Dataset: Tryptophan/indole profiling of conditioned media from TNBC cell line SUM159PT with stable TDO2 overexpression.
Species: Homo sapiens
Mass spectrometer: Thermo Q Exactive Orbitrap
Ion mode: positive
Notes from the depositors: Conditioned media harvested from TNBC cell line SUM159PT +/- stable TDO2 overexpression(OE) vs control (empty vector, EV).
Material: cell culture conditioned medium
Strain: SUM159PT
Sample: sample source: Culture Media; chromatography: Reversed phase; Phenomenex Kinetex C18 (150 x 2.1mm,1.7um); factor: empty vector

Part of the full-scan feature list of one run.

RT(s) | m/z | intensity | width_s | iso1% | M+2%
1 | 83.060 | 3.7e6 | 2 | - | -
2 | 98.512 | 4.5e6 | 2 | - | -
3 | 83.060 | 3.5e6 | 2 | - | -
4 | 83.060 | 6.8e6 | 10 | - | -
5 | 111.039 | 6.1e5 | 5 | - | -
9 | 98.512 | 5.0e6 | 6 | - | -
9 | 110.020 | 4.8e6 | 10 | - | -
15 | 98.512 | 4.4e6 | 7 | - | -
15 | 90.526 | 2.2e6 | 6 | - | -
17 | 102.034 | 2.8e6 | 2 | - | -
17 | 110.020 | 3.9e6 | 5 | - | -
18 | 90.526 | 2.7e6 | 3 | - | -
19 | 76.039 | 1.2e6 | 7 | - | -
21 | 98.512 | 4.4e6 | 9 | - | -
21 | 90.526 | 2.6e6 | 4 | - | -
21 | 102.034 | 2.5e6 | 2 | - | -
22 | 83.060 | 5.1e6 | 3 | - | -
22 | 76.039 | 1.1e6 | 4 | - | -
23 | 110.020 | 3.9e6 | 9 | - | -
23 | 118.086 | 1.4e6 | 18 | - | -
23 | 102.034 | 2.8e6 | 5 | - | -
25 | 76.039 | 1.1e6 | 2 | - | -
26 | 83.060 | 5.8e6 | 2 | - | -
27 | 102.034 | 2.5e6 | 4 | - | -
27 | 90.526 | 2.4e6 | 6 | - | -
30 | 170.096 | 7.2e5 | 8 | - | -
31 | 83.060 | 5.8e6 | 2 | - | -
31 | 76.039 | 1.2e6 | 9 | - | -
32 | 90.526 | 2.5e6 | 1 | - | -
32 | 83.060 | 6.5e6 | 5 | - | -
33 | 171.034 | 2.9e6 | 3 | - | -
33 | 82.537 | 6.1e7 | 1 | 0 | -
33 | 83.536 | 7.7e6 | 1 | - | -
33 | 122.547 | 2.9e6 | 3 | - | -
33 | 74.530 | 1.9e6 | 1 | - | -
33 | 110.522 | 7.8e5 | 2 | - | -
33 | 158.003 | 2.6e7 | 2 | 4 | 1
33 | 83.037 | 9.4e6 | 2 | - | -
33 | 148.018 | 5.6e6 | 3 | - | -
33 | 199.029 | 3.2e6 | 3 | 7 | -
33 | 71.029 | 1.9e6 | 3 | - | -
33 | 97.514 | 6.8e5 | 4 | - | -
33 | 94.045 | 8.8e7 | 2 | 1 | -
33 | 102.034 | 8.3e7 | 2 | 0 | 2
33 | 90.526 | 8.0e7 | 2 | 0 | 2
33 | 151.035 | 5.3e7 | 2 | 3 | 13
33 | 81.520 | 5.1e7 | 2 | - | -
33 | 123.040 | 4.6e7 | 2 | 3 | 13
33 | 125.986 | 3.8e7 | 2 | 3 | 1
33 | 167.013 | 3.5e7 | 2 | 5 | 1
33 | 143.040 | 2.2e7 | 3 | 4 | 7
33 | 73.532 | 2.2e7 | 2 | 1 | -
33 | 113.964 | 1.9e7 | 3 | 2 | 1
33 | 110.020 | 1.7e7 | 3 | - | -
33 | 128.019 | 1.7e7 | 2 | 2 | 12
33 | 98.512 | 1.7e7 | 2 | - | -
33 | 70.013 | 1.5e7 | 1 | - | -
33 | 182.985 | 1.4e7 | 2 | 4 | 3
33 | 130.008 | 1.4e7 | 3 | 3 | -
33 | 154.990 | 1.3e7 | 3 | 3 | 1
33 | 95.044 | 1.3e7 | 2 | - | -
33 | 83.536 | 1.2e7 | 1 | - | -
33 | 79.018 | 1.2e7 | 2 | - | -
33 | 97.991 | 1.2e7 | 2 | 2 | -
33 | 120.023 | 1.2e7 | 3 | 2 | 3
33 | 143.997 | 1.2e7 | 2 | 3 | -
33 | 110.009 | 1.1e7 | 2 | 2 | 13
33 | 100.024 | 1.0e7 | 2 | 1 | 9
33 | 89.507 | 9.5e6 | 2 | - | -
33 | 141.959 | 8.5e6 | 2 | 3 | -
33 | 139.018 | 7.6e6 | 2 | 3 | -
33 | 94.545 | 7.0e6 | 2 | - | -
33 | 131.118 | 6.6e6 | 4 | 6 | -
33 | 102.535 | 6.6e6 | 2 | - | -
33 | 82.014 | 6.2e6 | 2 | 2 | 10
33 | 152.036 | 5.5e6 | 2 | 11 | 5
33 | 124.041 | 5.3e6 | 2 | 5 | -
33 | 91.027 | 5.2e6 | 2 | - | -
33 | 164.067 | 4.3e6 | 2 | 3 | 14
33 | 215.993 | 4.3e6 | 2 | 10 | 17
33 | 84.960 | 3.3e6 | 2 | - | -
33 | 176.013 | 3.3e6 | 3 | 5 | -
33 | 74.531 | 2.9e6 | 1 | - | -
33 | 82.022 | 2.7e6 | 1 | - | -
33 | 74.032 | 2.2e6 | 2 | - | -
33 | 192.061 | 2.0e6 | 2 | 11 | 14
33 | 102.970 | 2.0e6 | 2 | - | -
33 | 116.002 | 1.7e6 | 2 | - | -
33 | 247.943 | 1.5e6 | 2 | - | -
33 | 101.025 | 1.3e6 | 2 | - | -
33 | 111.009 | 1.2e6 | 2 | - | -
33 | 255.938 | 1.2e6 | 2 | 16 | 14
33 | 74.033 | 1.2e6 | 2 | - | -
33 | 118.035 | 1.2e6 | 2 | - | -
33 | 120.981 | 1.1e6 | 2 | - | -
33 | 95.545 | 1.0e6 | 2 | - | -
33 | 109.022 | 1.0e6 | 3 | - | -
33 | 243.988 | 9.2e5 | 2 | - | -
33 | 91.024 | 9.0e5 | 2 | - | -
33 | 99.014 | 8.8e5 | 3 | - | -
33 | 102.532 | 8.5e5 | 2 | - | -
33 | 111.968 | 8.5e5 | 3 | - | -
33 | 180.989 | 7.8e5 | 2 | - | -
33 | 171.005 | 6.9e5 | 2 | - | -
33 | 173.030 | 6.7e5 | 2 | - | -
33 | 79.520 | 6.3e5 | 2 | - | -
33 | 150.014 | 5.9e5 | 2 | - | -
34 | 82.537 | 7.7e7 | 1 | 0 | -
34 | 83.038 | 8.2e6 | 2 | - | -
34 | 99.531 | 8.0e6 | 3 | - | -
34 | 111.039 | 7.1e6 | 1 | - | -
34 | 141.051 | 3.8e6 | 2 | 3 | 15
34 | 94.547 | 3.2e6 | 2 | - | -
34 | 131.974 | 2.9e6 | 3 | - | -
34 | 159.969 | 2.4e6 | 2 | 3 | -
34 | 239.966 | 2.2e6 | 2 | 13 | 16
34 | 208.039 | 2.1e6 | 2 | 10 | -
34 | 231.971 | 2.0e6 | 2 | - | -
34 | 265.015 | 1.8e6 | 2 | 29 | 28
34 | 88.023 | 1.8e6 | 3 | - | -
34 | 271.916 | 1.7e6 | 2 | - | -
34 | 129.020 | 1.6e6 | 2 | 8 | -
34 | 280.992 | 1.5e6 | 2 | 11 | 17
34 | 91.542 | 1.3e6 | 2 | - | -
34 | 169.046 | 1.3e6 | 2 | 11 | 12
34 | 257.977 | 1.0e6 | 2 | - | -
34 | 241.999 | 9.8e5 | 2 | - | -
34 | 146.030 | 8.8e5 | 2 | - | -
34 | 185.023 | 7.0e5 | 2 | - | -
34 | 152.995 | 7.0e5 | 3 | - | -
34 | 312.942 | 6.9e5 | 2 | - | -
34 | 296.964 | 6.7e5 | 2 | - | -
34 | 137.987 | 6.1e5 | 2 | - | -
34 | 147.113 | 7.6e6 | 2 | 6 | -
34 | 133.097 | 3.8e6 | 2 | 7 | -
34 | 130.086 | 3.5e6 | 3 | 8 | -
34 | 116.070 | 2.0e6 | 2 | - | -
34 | 84.081 | 1.5e6 | 2 | - | -
34 | 255.944 | 1.1e6 | 2 | - | -
34 | 98.512 | 1.2e7 | 2 | - | -
34 | 156.077 | 3.7e6 | 5 | 7 | -
34 | 185.115 | 9.1e5 | 5 | - | -
35 | 220.934 | 2.8e6 | 2 | 5 | -
35 | 204.957 | 1.7e6 | 2 | 12 | 12
35 | 196.961 | 1.4e6 | 2 | - | -
35 | 152.947 | 8.6e5 | 2 | - | -
35 | 224.956 | 6.6e5 | 2 | - | -
35 | 193.973 | 6.5e5 | 3 | - | -
35 | 288.921 | 3.6e6 | 3 | - | -
35 | 272.944 | 2.7e6 | 3 | 11 | 14
35 | 340.931 | 1.3e6 | 2 | 15 | 12
35 | 356.909 | 1.3e6 | 3 | - | -
35 | 424.896 | 1.2e6 | 2 | - | -
35 | 408.918 | 1.2e6 | 2 | 18 | 14
35 | 304.894 | 9.8e5 | 2 | - | -
35 | 476.906 | 7.5e5 | 2 | 20 | -
35 | 492.883 | 8.5e5 | 2 | - | -
35 | 560.871 | 7.4e5 | 2 | - | -
35 | 544.893 | 6.3e5 | 2 | 24 | 16
35 | 628.858 | 6.2e5 | 2 | - | -
36 | 90.977 | 5.5e7 | 1 | 1 | -
36 | 327.051 | 7.6e5 | 3 | - | -
36 | 362.926 | 2.0e7 | 2 | 5 | 2
36 | 430.913 | 1.8e7 | 2 | 7 | 2
36 | 498.900 | 1.2e7 | 2 | 8 | 3
36 | 566.888 | 9.2e6 | 2 | 9 | 3
36 | 634.875 | 7.4e6 | 2 | 10 | 4
36 | 702.862 | 6.3e6 | 2 | 13 | 4
36 | 770.850 | 4.4e6 | 2 | 11 | 5
36 | 838.837 | 3.1e6 | 2 | 17 | -
36 | 191.076 | 1.8e6 | 3 | 7 | -
36 | 355.057 | 1.7e6 | 2 | 11 | -
36 | 906.825 | 1.6e6 | 2 | 16 | -
36 | 446.887 | 1.5e6 | 2 | - | -
36 | 177.061 | 1.5e6 | 3 | - | -
36 | 668.869 | 1.1e6 | 2 | - | -
36 | 514.874 | 1.1e6 | 2 | - | -
36 | 736.856 | 9.1e5 | 2 | - | -
36 | 491.032 | 7.6e5 | 2 | - | -
36 | 559.019 | 7.5e5 | 2 | - | -
36 | 804.844 | 7.3e5 | 2 | - | -
36 | 582.862 | 6.8e5 | 2 | - | -
36 | 650.849 | 6.5e5 | 2 | - | -
36 | 600.881 | 6.5e5 | 2 | - | -
36 | 313.035 | 6.1e5 | 3 | - | -
36 | 718.836 | 5.9e5 | 2 | - | -
36 | 226.951 | 1.0e8 | 2 | 3 | 1
36 | 90.977 | 6.6e7 | 2 | 1 | -
36 | 158.964 | 2.8e7 | 2 | - | -
36 | 294.938 | 9.7e6 | 2 | 4 | 2
36 | 242.925 | 7.1e6 | 2 | 4 | 7
36 | 378.900 | 1.8e6 | 2 | - | -
36 | 287.070 | 1.2e6 | 3 | - | -
36 | 310.912 | 1.1e6 | 2 | - | -
36 | 106.950 | 9.7e5 | 3 | - | -
36 | 174.938 | 8.7e5 | 2 | - | -
36 | 758.981 | 8.1e5 | 2 | - | -
36 | 423.044 | 7.8e5 | 2 | - | -
36 | 132.003 | 7.7e5 | 3 | - | -
36 | 189.160 | 6.4e5 | 3 | - | -
37 | 104.107 | 8.4e6 | 1 | - | -
37 | 219.083 | 8.3e6 | 3 | 6 | -
37 | 487.031 | 2.9e6 | 2 | 14 | -
37 | 555.019 | 2.2e6 | 2 | 15 | -
37 | 623.006 | 1.6e6 | 2 | 15 | -
37 | 200.040 | 1.2e6 | 4 | - | -
37 | 690.993 | 1.1e6 | 2 | - | -
37 | 169.095 | 8.6e5 | 4 | - | -
37 | 232.917 | 7.5e5 | 2 | - | -
37 | 300.904 | 6.9e5 | 2 | - | -
37 | 255.978 | 6.5e5 | 2 | - | -
37 | 351.057 | 1.2e7 | 2 | 10 | 4
37 | 80.948 | 7.2e6 | 1 | - | -
37 | 419.044 | 5.9e6 | 2 | 13 | 3
37 | 352.897 | 4.6e6 | 2 | - | -
37 | 420.884 | 3.9e6 | 1 | - | -
37 | 488.871 | 2.2e6 | 1 | - | -
37 | 556.859 | 1.8e6 | 1 | - | -
37 | 354.894 | 1.4e6 | 2 | - | -
37 | 302.114 | 1.3e6 | 2 | - | -
37 | 422.881 | 1.2e6 | 1 | - | -
37 | 178.059 | 1.0e6 | 4 | - | -
37 | 612.977 | 7.2e5 | 1 | - | -
37 | 490.869 | 7.1e5 | 1 | - | -
37 | 367.031 | 6.1e5 | 2 | - | -
37 | 269.993 | 6.1e5 | 2 | - | -
37 | 261.087 | 1.2e8 | 2 | 8 | 4
37 | 283.069 | 4.2e7 | 2 | 8 | 4
37 | 216.922 | 2.2e7 | 2 | 2 | 34
37 | 277.061 | 4.0e6 | 4 | - | -
37 | 409.015 | 2.2e6 | 2 | - | -
37 | 232.896 | 1.8e6 | 2 | - | -
37 | 410.855 | 1.8e6 | 1 | - | -
37 | 284.910 | 1.8e6 | 2 | - | -
37 | 543.149 | 1.4e6 | 2 | 15 | -
37 | 477.002 | 1.4e6 | 1 | - | -
37 | 412.852 | 1.2e6 | 1 | - | -
37 | 478.843 | 1.2e6 | 1 | - | -
37 | 134.019 | 1.1e6 | 2 | - | -
37 | 411.012 | 7.8e5 | 2 | - | -
37 | 544.990 | 7.7e5 | 1 | - | -
37 | 480.840 | 7.2e5 | 1 | - | -
37 | 164.029 | 6.4e5 | 4 | - | -
37 | 234.893 | 6.3e5 | 2 | - | -
37 | 286.906 | 6.3e5 | 1 | - | -
37 | 611.137 | 5.9e5 | 2 | - | -
38 | 197.101 | 1.2e7 | 3 | 6 | -
38 | 164.930 | 4.1e6 | 6 | - | -
38 | 140.068 | 3.9e6 | 1 | - | -
38 | 299.043 | 3.3e6 | 2 | 9 | 11
38 | 280.092 | 2.4e6 | 1 | - | -
38 | 191.040 | 2.1e6 | 4 | 5 | -
38 | 342.868 | 2.1e6 | 2 | - | -
38 | 148.935 | 2.1e6 | 2 | - | -
38 | 274.881 | 2.0e6 | 1 | - | -
38 | 344.865 | 1.4e6 | 2 | - | -
38 | 400.827 | 1.4e6 | 1 | - | -
38 | 276.878 | 1.4e6 | 1 | - | -
38 | 402.824 | 1.3e6 | 1 | - | -
38 | 332.839 | 1.3e6 | 1 | - | -
38 | 219.026 | 1.2e6 | 2 | - | -
38 | 334.836 | 1.1e6 | 1 | - | -
38 | 466.974 | 1.0e6 | 1 | - | -
38 | 225.034 | 9.9e5 | 2 | - | -
38 | 179.090 | 9.4e5 | 3 | - | -
38 | 457.181 | 9.0e5 | 2 | - | -
38 | 468.814 | 8.5e5 | 1 | - | -
38 | 468.970 | 7.8e5 | 1 | - | -
38 | 470.811 | 6.9e5 | 1 | - | -
38 | 150.932 | 6.3e5 | 2 | - | -
38 | 534.961 | 5.9e5 | 1 | - | -
38 | 203.052 | 1.7e7 | 4 | 6 | 1
38 | 206.894 | 4.9e6 | 2 | - | -
38 | 341.028 | 4.6e6 | 3 | 9 | 34
38 | 205.068 | 3.2e6 | 3 | 6 | -
38 | 208.891 | 3.2e6 | 2 | - | -
38 | 266.849 | 1.7e6 | 1 | - | -
38 | 264.852 | 1.7e6 | 1 | - | -
38 | 324.808 | 9.4e5 | 1 | - | -
38 | 392.795 | 9.0e5 | 1 | - | -
38 | 322.811 | 8.0e5 | 1 | - | -
38 | 268.846 | 6.1e5 | 1 | - | -
38 | 244.079 | 5.9e5 | 5 | - | -
38 | 239.106 | 8.2e7 | 3 | 8 | 4
38 | 175.119 | 5.9e7 | 5 | 6 | -
38 | 80.948 | 2.2e7 | 2 | - | -
38 | 90.055 | 7.8e6 | 2 | 3 | -
38 | 82.945 | 7.4e6 | 3 | - | -
38 | 398.986 | 2.5e6 | 2 | 10 | 63
38 | 499.186 | 1.9e6 | 3 | 20 | 10
38 | 96.922 | 1.5e6 | 3 | - | -
38 | 456.945 | 1.3e6 | 2 | 9 | 95
38 | 521.168 | 1.0e6 | 3 | 19 | -
38 | 382.766 | 8.0e5 | 1 | - | -
38 | 65.061 | 7.9e5 | 2 | - | -
38 | 222.888 | 7.9e5 | 4 | - | -
38 | 516.900 | 6.2e5 | 2 | - | -
38 | 176.116 | 6.0e5 | 5 | - | -
39 | 477.204 | 2.8e6 | 2 | 19 | 8
39 | 198.862 | 2.1e6 | 2 | - | -
39 | 196.865 | 2.1e6 | 2 | - | -
39 | 377.005 | 1.9e6 | 2 | 8 | 71
39 | 258.817 | 1.7e6 | 2 | - | -
39 | 314.779 | 1.6e6 | 2 | - | -
39 | 120.065 | 1.3e6 | 3 | - | -
39 | 316.776 | 1.1e6 | 2 | - | -
39 | 413.217 | 8.6e5 | 3 | 17 | -
39 | 200.859 | 6.9e5 | 2 | - | -
39 | 434.963 | 6.2e5 | 2 | - | -
39 | 83.060 | 6.6e6 | 2 | - | -
39 | 147.076 | 4.3e6 | 3 | 6 | -
39 | 256.820 | 3.9e6 | 2 | - | -
39 | 130.050 | 3.4e6 | 3 | - | -
39 | 138.906 | 3.3e6 | 2 | - | -
39 | 254.823 | 2.9e6 | 2 | - | -
39 | 140.903 | 1.9e6 | 2 | - | -
39 | 372.737 | 1.2e6 | 2 | - | -
39 | 312.782 | 1.1e6 | 2 | - | -
39 | 374.734 | 8.8e5 | 2 | - | -
39 | 430.696 | 8.0e5 | 2 | - | -
39 | 432.693 | 7.6e5 | 2 | - | -
39 | 104.110 | 7.0e5 | 3 | - | -
39 | 436.960 | 6.5e5 | 2 | - | -
39 | 370.740 | 6.0e5 | 2 | - | -
39 | 105.110 | 5.5e6 | 3 | 2 | -
39 | 365.105 | 4.5e6 | 5 | 14 | -
39 | 148.060 | 3.1e6 | 4 | 5 | -
39 | 169.058 | 2.3e6 | 4 | - | -
39 | 318.969 | 8.9e5 | 2 | 8 | 65
39 | 261.011 | 7.1e5 | 3 | - | -
39 | 423.063 | 7.1e5 | 3 | - | -
39 | 403.028 | 6.7e5 | 4 | - | -
39 | 214.006 | 6.1e5 | 4 | - | -
39 | 383.115 | 5.9e5 | 4 | 14 | -
40 | 148.114 | 1.7e6 | 3 | - | -
40 | 192.024 | 1.2e6 | 4 | 6 | -
40 | 162.112 | 1.1e6 | 3 | 8 | -
40 | 104.111 | 6.3e5 | 2 | - | -
40 | 98.984 | 1.2e7 | 2 | - | -
40 | 83.060 | 6.9e6 | 2 | - | -
40 | 114.066 | 2.1e6 | 4 | 4 | 8
41 | 323.011 | 8.2e5 | 3 | 8 | -
41 | 142.948 | 3.6e6 | 6 | - | -
41 | 140.011 | 1.6e6 | 4 | - | -
41 | 74.096 | 8.5e5 | 3 | - | -
41 | 132.077 | 3.7e6 | 4 | 4 | -
41 | 70.065 | 1.9e6 | 5 | - | -
42 | 116.070 | 3.9e7 | 4 | 0 | -
42 | 83.060 | 6.7e6 | 2 | - | -
42 | 117.074 | 2.2e6 | 5 | 2 | -
42 | 146.117 | 1.0e6 | 2 | 5 | -
42 | 203.150 | 7.9e5 | 3 | 8 | -
42 | 118.086 | 8.9e6 | 6 | - | -
42 | 317.055 | 1.7e6 | 3 | 9 | 2
43 | 80.948 | 1.9e6 | 2 | - | -
43 | 144.102 | 6.5e5 | 3 | 6 | -
45 | 83.060 | 5.7e6 | 3 | - | -
48 | 172.956 | 6.6e5 | 9 | - | -
49 | 192.032 | 6.9e6 | 2 | 6 | 4
49 | 146.027 | 2.2e6 | 3 | 5 | 3
49 | 102.034 | 1.3e6 | 7 | - | -
49 | 110.020 | 1.1e6 | 7 | - | -
49 | 139.982 | 7.4e5 | 7 | - | -
49 | 170.096 | 6.8e5 | 12 | - | -
49 | 99.531 | 6.6e5 | 6 | - | -
49 | 72.081 | 1.7e6 | 5 | - | -
51 | 229.118 | 4.6e6 | 2 | 10 | -
51 | 72.081 | 2.3e6 | 1 | - | -
51 | 150.077 | 1.3e6 | 2 | - | -
52 | 136.062 | 8.5e6 | 1 | 5 | -
52 | 146.117 | 1.5e6 | 1 | - | -
53 | 192.032 | 5.5e6 | 2 | 7 | 4
53 | 146.027 | 2.2e6 | 2 | - | -
53 | 118.086 | 9.3e7 | 2 | 0 | -
53 | 72.081 | 2.5e7 | 1 | 4 | -
53 | 119.089 | 5.3e6 | 2 | 7 | -
53 | 133.061 | 2.4e6 | 2 | - | -
53 | 173.092 | 1.5e6 | 1 | 7 | -
53 | 115.050 | 1.3e6 | 1 | - | -
53 | 192.159 | 2.0e7 | 2 | 9 | -
53 | 169.035 | 8.1e6 | 1 | 4 | -
53 | 204.123 | 6.2e6 | 1 | 7 | -
53 | 231.097 | 2.9e6 | 2 | 7 | -
53 | 189.123 | 2.3e6 | 2 | 8 | -
53 | 246.144 | 1.5e6 | 2 | - | -
53 | 158.117 | 1.4e6 | 2 | - | -
53 | 283.041 | 1.0e6 | 1 | - | -
53 | 148.097 | 1.0e6 | 2 | - | -
53 | 219.133 | 9.9e5 | 2 | - | -
53 | 212.091 | 7.2e5 | 2 | - | -
53 | 174.149 | 6.3e5 | 2 | - | -
53 | 245.076 | 6.0e5 | 1 | - | -
54 | 130.050 | 1.6e8 | 1 | 6 | 1
54 | 102.128 | 1.3e8 | 1 | 0 | -
54 | 137.046 | 3.1e7 | 1 | 5 | 14
54 | 150.058 | 2.1e7 | 1 | 5 | 3
54 | 153.041 | 1.2e7 | 1 | 5 | 5
54 | 239.224 | 8.7e6 | 1 | 12 | 29
54 | 103.131 | 8.4e6 | 1 | 2 | -
54 | 259.092 | 7.3e6 | 1 | 10 | -
